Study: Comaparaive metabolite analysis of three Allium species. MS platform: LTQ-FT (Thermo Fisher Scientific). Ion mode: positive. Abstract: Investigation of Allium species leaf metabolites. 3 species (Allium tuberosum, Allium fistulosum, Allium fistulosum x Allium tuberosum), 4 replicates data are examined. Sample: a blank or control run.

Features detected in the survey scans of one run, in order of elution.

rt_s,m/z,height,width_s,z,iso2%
2365,558.586,2.9e4,54,-,-
2365,812.420,2.6e4,18,-,-
2365,607.265,1.2e4,16,-,-
2367,389.102,1.7e4,23,-,-
2367,391.284,1.6e4,13,-,-
2367,540.605,1.5e4,13,-,-
2369,1101.664,1.6e4,14,1,-
2369,578.813,1.6e4,13,-,-
2370,378.028,2.0e4,18,-,-
2370,414.010,1.6e4,43,-,-
2372,810.936,3.6e4,14,-,-
2372,376.032,2.6e4,36,-,-
2372,656.226,1.3e4,20,-,-
2374,316.086,1.3e4,47,-,-
2374,380.022,1.3e4,23,-,-
2374,318.093,1.2e4,30,-,-
2376,378.028,1.9e4,23,-,-
2378,249.206,3.6e4,39,-,-
2379,810.433,5.4e4,297,-,-
2379,669.173,1.4e4,14,-,-
2381,539.146,2.8e4,64,-,-
2381,280.248,1.5e4,54,-,-
2381,392.108,1.2e4,23,-,-
2383,376.032,2.7e4,11,-,-
2383,1120.731,2.3e4,47,-,-
2383,611.179,2.1e4,14,-,-
2385,330.337,4.7e4,9,-,-
2385,628.207,2.2e4,20,-,-
2385,555.183,1.2e4,18,-,-
2386,378.039,4.0e4,18,-,-
2386,778.228,1.3e4,13,-,-
2386,376.021,1.1e4,25,-,-
2388,512.273,3.4e4,20,-,-
2390,810.875,3.3e4,145,-,-
2390,359.748,2.2e4,28,-,-
2390,142.097,2.2e4,21,-,-
2390,241.074,1.9e4,25,-,-
2390,317.098,1.4e4,18,-,-
2390,628.167,1.2e4,21,-,-
2390,811.457,1.2e4,32,-,-
2392,315.089,5.1e4,61,-,-
2392,463.120,1.7e4,18,-,-
2394,380.036,2.1e4,23,-,-
2396,1125.685,1.5e4,21,-,-
2397,539.609,2.0e4,14,-,-
2397,818.413,1.8e4,16,-,-
2399,345.282,1.7e4,27,-,-
2399,316.088,1.4e4,41,-,-
2399,236.178,1.1e4,12,-,-
2399,391.284,1.0e4,27,-,-
2399,317.084,9.4e3,25,-,-
2401,810.378,3.8e4,37,-,-
2401,378.028,1.9e4,12,-,-
2403,482.154,1.9e4,50,-,-
2403,810.843,1.8e4,19,-,-
2403,1134.748,1.5e4,12,-,-
2404,578.311,2.6e4,48,-,-
2404,629.183,2.0e4,21,-,-
2404,1120.731,1.7e4,20,-,-
2404,359.744,1.5e4,21,-,-
2404,850.254,1.1e4,12,-,-
2406,142.097,2.0e4,18,-,-
2408,757.108,1.9e4,9,-,-
2410,376.032,2.9e4,46,1,79
2411,609.311,2.5e4,140,-,-
2411,716.230,2.2e4,21,-,-
2411,215.849,1.8e4,12,-,-
2411,463.118,1.8e4,20,-,-
2411,613.152,1.6e4,11,-,-
2415,1101.666,2.0e4,21,1,-
2415,593.148,1.7e4,34,-,-
2415,414.010,1.5e4,23,-,-
2417,612.177,1.7e4,64,-,-
2417,540.605,1.6e4,29,-,-
2417,315.081,1.1e4,73,-,-
2419,810.884,3.3e4,11,-,-
2420,558.573,1.2e4,20,-,-
2420,810.970,9.3e3,14,-,-
2422,264.090,2.1e4,11,-,-
2422,391.285,2.1e4,11,-,-
2422,609.240,1.9e4,53,-,-
2422,520.138,1.5e4,11,-,-
2424,465.127,6.2e4,29,1,-
2424,610.275,6.0e4,18,-,-
2424,810.936,4.0e4,36,-,-
2424,409.031,3.6e4,231,-,-
2424,489.037,3.5e4,174,-,-
2424,483.050,1.7e4,55,-,-
2424,555.183,1.4e4,23,-,-
2424,1118.685,1.2e4,14,-,-
2426,612.291,1.3e4,18,-,-
2429,482.154,1.7e4,18,-,-
2431,756.109,3.7e4,77,-,-
2431,318.093,1.5e4,16,-,-
2431,463.116,1.2e4,18,-,-
2433,280.248,1.5e4,14,-,-
2435,628.207,3.7e4,76,-,-
2435,610.242,1.3e4,27,-,-
2436,682.091,5.7e4,240,-,-
2436,538.149,4.4e4,148,-,-
2436,811.385,1.9e4,12,-,-
2436,223.015,1.8e4,30,-,-
2436,1101.666,1.6e4,26,-,-
2436,1134.748,1.6e4,12,-,-
2436,540.624,1.0e4,12,-,-
2438,269.811,2.1e4,69,-,-
2440,315.086,3.4e4,153,-,-
2442,463.137,3.0e4,78,-,-
2442,609.230,9.9e3,16,-,-
2444,702.200,1.5e4,71,-,-
2444,389.101,1.3e4,25,-,-
2444,631.200,1.1e4,16,-,-
2445,482.154,2.0e4,18,-,-
2445,810.952,2.0e4,105,-,-
2445,563.056,1.8e4,52,-,-
2445,391.285,1.7e4,26,-,-
2447,264.091,2.6e4,5,-,-
2447,812.420,2.4e4,23,-,-
2447,318.090,2.1e4,91,-,-
2447,236.165,1.6e4,30,-,-
2447,317.085,1.2e4,35,-,-
2449,537.142,3.2e4,41,-,-
2449,612.157,2.5e4,94,-,-
2449,630.180,2.0e4,11,-,-
2449,609.311,1.9e4,23,-,-
2451,810.383,3.4e4,19,-,-
2451,539.147,3.4e4,50,-,-
2451,309.998,2.6e4,64,-,-
2451,666.087,1.8e4,60,-,-
2451,317.095,1.8e4,11,-,-
2451,702.228,1.2e4,34,-,-
2452,241.074,2.0e4,41,-,-
2452,280.248,1.1e4,23,-,-
2454,415.018,2.3e4,19,-,-
2454,811.375,2.0e4,48,-,-
2454,540.605,1.9e4,16,-,-
2454,414.010,1.4e4,14,-,-
2458,379.032,1.2e4,12,-,-
2459,1132.703,1.2e4,26,-,-
2461,615.162,1.7e4,51,-,-
2461,609.502,1.0e4,14,-,-
2463,463.121,1.9e4,18,-,-
2463,538.142,1.8e4,23,-,-
2463,656.227,1.7e4,39,-,-
2463,389.099,1.0e4,11,-,-
2463,377.046,9.9e3,12,-,-
2465,359.750,2.3e4,21,-,-
2465,378.029,2.2e4,41,-,-
2465,757.109,2.1e4,26,-,-
2465,539.615,2.1e4,23,-,-
2465,521.136,1.5e4,21,-,-
2465,704.223,1.2e4,12,-,-
2465,297.137,1.1e4,11,-,-
2467,343.267,2.1e4,49,-,-
2467,683.090,1.9e4,117,-,-
2467,380.025,1.3e4,48,-,-
2468,376.032,3.7e4,48,-,-
2468,481.157,2.9e4,35,-,-
2468,629.183,2.2e4,12,-,-
2468,482.154,2.1e4,39,-,-
2468,593.148,1.8e4,35,-,-
2470,297.082,5.5e4,133,-,-
2470,705.210,1.5e4,18,-,-
2472,1120.732,2.0e4,40,-,-
2472,578.311,2.0e4,34,-,-
2472,818.414,1.8e4,46,-,-
2472,380.043,1.0e4,19,-,-
2474,614.175,1.2e4,16,-,-
2474,554.186,1.1e4,11,-,-
2475,1101.668,1.5e4,12,-,-
2477,810.884,3.3e4,51,2,-
2479,269.808,1.9e4,23,-,-
2481,628.185,4.5e4,14,-,-
2481,463.120,2.1e4,16,-,-
2481,1140.656,1.5e4,14,-,-
2481,1132.704,1.1e4,21,-,-
2482,1495.668,1.8e4,16,-,-
2484,315.089,5.9e4,76,-,-
2484,519.139,4.5e4,119,-,-
2484,593.149,2.2e4,25,-,-
2484,812.421,1.7e4,25,-,-
2484,609.215,9.1e3,18,-,-
2486,682.074,1.2e4,19,-,-
2488,378.040,4.2e4,7,-,-
2488,359.744,2.1e4,14,-,-
2488,1134.747,1.6e4,39,-,-
2488,711.094,1.5e4,21,-,-
2489,235.183,5.5e4,7,-,-
2489,539.619,2.1e4,12,-,-
2491,315.089,5.7e4,32,-,-
2491,595.155,2.9e4,32,-,-
2491,142.097,1.6e4,21,-,-
2493,318.090,3.0e4,18,-,-
2493,223.064,1.4e4,32,-,-
2493,594.165,1.3e4,14,-,-
2493,810.307,1.3e4,14,-,-
2495,540.604,2.4e4,33,-,-
2495,612.178,1.8e4,16,-,-
2495,1101.666,1.8e4,26,-,-
2495,389.100,1.2e4,18,-,-
2496,1133.745,4.1e4,200,-,-
2498,563.056,2.0e4,42,-,-
2498,710.096,1.2e4,12,-,-
2498,537.165,1.1e4,21,-,-
2500,371.101,2.9e4,106,-,-
2500,317.098,1.3e4,23,-,-
2502,489.037,2.9e4,60,-,-
2503,810.372,3.6e4,25,1,-
2503,811.455,9.3e3,14,-,-
2505,308.001,3.3e4,140,-,-
2507,378.039,4.0e4,19,-,-
2507,309.998,3.1e4,44,-,-
2507,223.015,2.1e4,100,-,-
2507,521.136,1.3e4,25,-,-
2509,1118.689,1.9e4,67,-,-
2509,488.040,1.7e4,35,-,-
2509,315.081,1.4e4,58,-,-
2509,555.165,9.4e3,9,-,-
2510,381.036,4.6e4,363,-,-
2510,338.109,3.5e4,12,-,-
2510,378.029,2.6e4,32,-,-
2512,406.138,1.7e4,62,-,-
2514,642.199,2.7e4,32,-,-
2514,630.182,2.5e4,14,-,-
2514,558.921,2.3e4,51,-,-
2514,380.041,1.3e4,18,-,-
2514,554.186,1.2e4,19,-,-
2516,613.155,2.3e4,44,-,-
2516,864.269,2.1e4,39,-,-
2516,642.223,1.6e4,56,-,-
2517,1132.704,1.6e4,12,1,-
2517,1102.666,1.2e4,12,-,-
2517,380.020,9.0e3,34,-,-
2519,376.032,3.7e4,28,-,-
2519,711.094,1.8e4,9,-,-
2519,666.088,1.7e4,44,-,-
2519,612.291,1.5e4,46,-,-
2519,236.165,1.4e4,7,-,-
2519,469.347,1.2e4,16,-,-
2519,519.132,9.7e3,9,-,-
2521,297.083,5.2e4,41,-,-
2523,593.148,2.1e4,18,-,-
2523,815.215,1.6e4,21,-,-
2523,223.064,1.3e4,9,-,-
2523,625.276,1.3e4,12,-,-
2523,316.084,1.2e4,23,-,-
2523,539.135,9.9e3,14,-,-
2526,629.183,2.1e4,23,-,-
2526,811.383,1.9e4,48,-,-
2528,757.110,1.9e4,63,-,-
2530,578.310,2.0e4,21,-,-
2530,1118.690,1.9e4,16,-,-
2530,611.192,1.5e4,23,-,-
2530,791.249,1.3e4,18,-,-
2531,235.183,5.2e4,14,-,-
2531,264.090,3.7e4,26,-,-
2531,249.206,3.7e4,143,-,-
2531,683.090,1.3e4,26,-,-
2531,711.094,1.2e4,9,-,-
2531,538.141,1.2e4,21,-,-
2531,224.009,1.1e4,30,-,-
2533,382.030,2.8e4,35,-,-
2533,810.452,2.5e4,139,1,-
2533,610.241,1.3e4,81,-,-
2535,810.434,5.2e4,46,2,-
2535,338.109,3.4e4,32,-,-
2535,463.120,2.7e4,35,-,-
2535,593.169,1.7e4,11,-,-
2535,664.080,1.4e4,14,-,-
2537,309.998,3.7e4,25,-,-
2537,1120.734,2.1e4,12,-,-
2537,142.098,1.8e4,93,-,-
2537,1132.706,1.5e4,39,-,-
2537,399.046,1.3e4,11,-,-
2539,810.884,3.4e4,27,-,-
2539,470.357,2.3e4,21,-,-
2539,1101.667,2.2e4,12,-,-
2539,380.026,1.6e4,49,-,-
2540,466.128,2.8e4,30,-,-
2540,540.605,2.6e4,40,-,-
2540,609.240,2.1e4,83,-,-
2540,667.163,1.4e4,14,-,-
2542,1132.741,5.4e4,227,-,-
2542,378.040,4.1e4,25,1,32
2542,665.089,3.3e4,255,-,-
2542,612.177,2.7e4,33,-,-
2542,642.198,1.6e4,12,-,-
2544,812.420,2.4e4,74,-,-
2544,253.086,2.0e4,16,-,-
2544,739.107,1.3e4,19,-,-
2546,1495.679,2.0e4,23,-,-
2546,538.141,1.6e4,30,-,-
2546,612.290,1.1e4,28,-,-
2547,629.216,1.5e4,18,-,-
2547,630.171,1.4e4,35,-,-
2549,391.285,1.3e4,42,-,-
2549,1101.764,1.0e4,21,-,-
2551,235.178,3.9e4,14,-,-
2551,810.843,1.6e4,137,-,-
2551,264.090,1.5e4,16,-,-
2553,464.123,1.7e4,18,-,-
2553,465.121,9.4e3,14,-,-
2554,537.142,3.5e4,25,-,-
2554,629.174,1.8e4,21,-,-
2554,865.269,1.5e4,9,-,-
2554,311.995,1.1e4,11,-,-
2554,631.204,9.9e3,19,-,-
2556,480.151,1.7e4,18,-,-
2556,463.114,1.5e4,25,-,-
2558,371.101,3.3e4,37,-,-
2558,628.217,2.3e4,44,-,-
2558,376.050,1.3e4,16,-,-
2558,377.046,9.9e3,12,-,-
2560,614.165,5.4e4,151,1,-
2561,512.273,5.8e4,135,-,-
2561,358.368,4.0e4,12,-,-
2561,664.080,1.5e4,14,-,-
2563,614.174,1.3e4,26,-,-
2563,464.143,1.2e4,39,-,-
2565,309.998,3.1e4,35,-,-
2565,236.165,2.1e4,23,-,-
2567,1123.645,2.6e4,62,-,-
2567,1102.666,1.6e4,88,-,-
2570,445.120,1.6e4,19,-,-
2570,578.312,1.1e4,14,-,-
2570,852.249,1.1e4,18,-,-
2572,280.248,2.0e4,21,-,-
2572,593.169,1.9e4,37,-,-
2572,540.146,1.7e4,14,-,-
2572,1139.616,1.5e4,18,-,-
2574,389.116,5.0e4,354,-,-
2574,266.233,3.5e4,133,-,-
2574,316.097,1.5e4,9,-,-
2574,371.156,1.3e4,23,-,-
2574,488.040,1.3e4,21,-,-
2574,633.150,1.1e4,14,-,-
2577,656.227,2.4e4,21,-,-
2577,463.114,1.4e4,63,-,-
2577,264.090,1.4e4,16,-,-
2577,612.291,1.3e4,21,-,-
2579,382.030,2.9e4,75,-,-
2579,664.081,2.0e4,11,-,-
2581,629.173,1.9e4,32,-,-
2581,380.042,9.3e3,35,-,-
2583,628.207,5.1e4,130,-,-
2583,612.157,3.5e4,125,-,-
2583,521.136,2.1e4,46,-,-
2583,380.023,1.3e4,44,-,-
2584,465.119,1.5e4,42,-,-
2586,644.208,4.1e4,113,-,-
2586,710.097,1.8e4,84,-,-
2586,779.230,1.6e4,12,-,-
2586,379.043,1.6e4,28,-,-
2588,378.028,2.9e4,37,-,-
2588,1118.691,1.9e4,56,-,-
2588,241.074,1.4e4,23,-,-
2588,631.202,1.0e4,23,-,-
2590,642.223,1.9e4,30,-,-
2590,236.181,1.0e4,12,-,-
2593,343.267,2.3e4,58,-,-
2593,688.184,1.9e4,23,-,-
2595,541.282,3.6e4,49,-,-
2595,556.181,1.6e4,14,-,-
2595,554.187,1.6e4,19,-,-
2595,669.185,1.5e4,38,-,-
2595,629.214,1.3e4,51,-,-
2595,539.137,1.2e4,19,-,-
2597,810.879,3.4e4,61,-,-
2597,445.120,2.3e4,23,-,-
2597,223.015,1.5e4,44,-,-
2597,297.137,1.5e4,33,-,-
2597,630.212,9.1e3,23,-,-
2598,376.032,3.9e4,76,-,-
2598,389.104,3.3e4,9,-,-
2598,642.200,2.5e4,31,-,-
2598,816.215,1.6e4,9,-,-
2598,537.135,1.5e4,14,-,-
2598,558.586,1.3e4,18,-,-
2598,537.168,1.3e4,24,-,-
2600,378.028,2.6e4,23,-,-
2600,372.101,1.6e4,23,-,-
2600,538.142,1.6e4,67,-,-
2600,630.170,1.5e4,21,-,-
2602,613.175,3.5e4,60,-,-
2602,812.421,2.4e4,51,-,-
2602,537.158,2.2e4,144,-,-
2602,1495.678,2.2e4,23,-,-
2602,632.189,2.0e4,81,-,-
2602,811.380,1.6e4,17,-,-
2602,264.090,1.3e4,9,-,-
2602,610.242,1.1e4,45,-,-
2604,630.202,5.0e4,153,-,-
2604,667.164,2.3e4,40,-,-
2604,483.050,1.9e4,67,-,-
2604,541.275,1.4e4,12,-,-
2605,391.103,1.8e4,28,-,-
2605,866.264,1.6e4,28,-,-
2605,1132.703,1.5e4,46,-,-
2607,594.157,5.2e4,146,-,-
2607,445.121,1.5e4,9,-,-
